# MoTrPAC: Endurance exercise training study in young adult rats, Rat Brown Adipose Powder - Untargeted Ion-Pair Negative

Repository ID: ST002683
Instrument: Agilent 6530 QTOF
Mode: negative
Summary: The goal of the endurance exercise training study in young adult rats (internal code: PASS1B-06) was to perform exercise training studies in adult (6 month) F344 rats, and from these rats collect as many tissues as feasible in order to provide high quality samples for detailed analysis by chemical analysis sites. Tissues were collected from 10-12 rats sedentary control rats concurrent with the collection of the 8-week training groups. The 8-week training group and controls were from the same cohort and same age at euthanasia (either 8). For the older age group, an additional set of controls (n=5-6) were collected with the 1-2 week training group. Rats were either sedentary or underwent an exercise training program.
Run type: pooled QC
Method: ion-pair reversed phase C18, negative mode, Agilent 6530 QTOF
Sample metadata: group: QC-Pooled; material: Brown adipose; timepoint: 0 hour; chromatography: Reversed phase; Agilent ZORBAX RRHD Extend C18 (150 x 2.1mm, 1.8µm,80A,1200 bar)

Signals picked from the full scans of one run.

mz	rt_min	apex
450.922	0.23	2.4e3
492.948	0.25	3.2e3
576.940	0.36	2.9e3
698.932	0.40	2.1e3
368.918	0.46	2.0e3
550.890	0.61	2.4e3
576.934	0.63	2.9e3
634.888	0.63	2.1e3
658.940	0.68	2.1e3
358.965	0.71	1.9e3
394.962	0.73	2.7e3
370.917	0.73	2.0e3
558.953	0.81	2.4e3
210.923	0.81	2.1e3
554.882	0.81	1.9e3
99.926	0.88	2.2e3
458.966	0.88	2.0e3
1037.930	0.90	4.3e3
536.916	0.90	2.7e3
132.924	0.90	2.1e3
368.919	0.91	2.4e3
640.959	1.00	9.4e3
848.995	1.00	8.6e3
1046.954	1.01	9.4e3
1048.952	1.01	7.0e3
1130.957	1.01	6.0e3
1032.977	1.01	5.8e3
760.941	1.01	4.8e3
504.002	1.05	3.7e3
758.971	1.06	1.0e4
1034.942	1.06	9.2e3
772.947	1.06	9.0e3
952.937	1.06	7.9e3
980.057	1.06	7.7e3
496.977	1.06	7.3e3
676.965	1.06	6.9e3
954.936	1.06	5.5e3
366.050	1.06	5.4e3
870.929	1.06	5.4e3
774.945	1.06	5.4e3
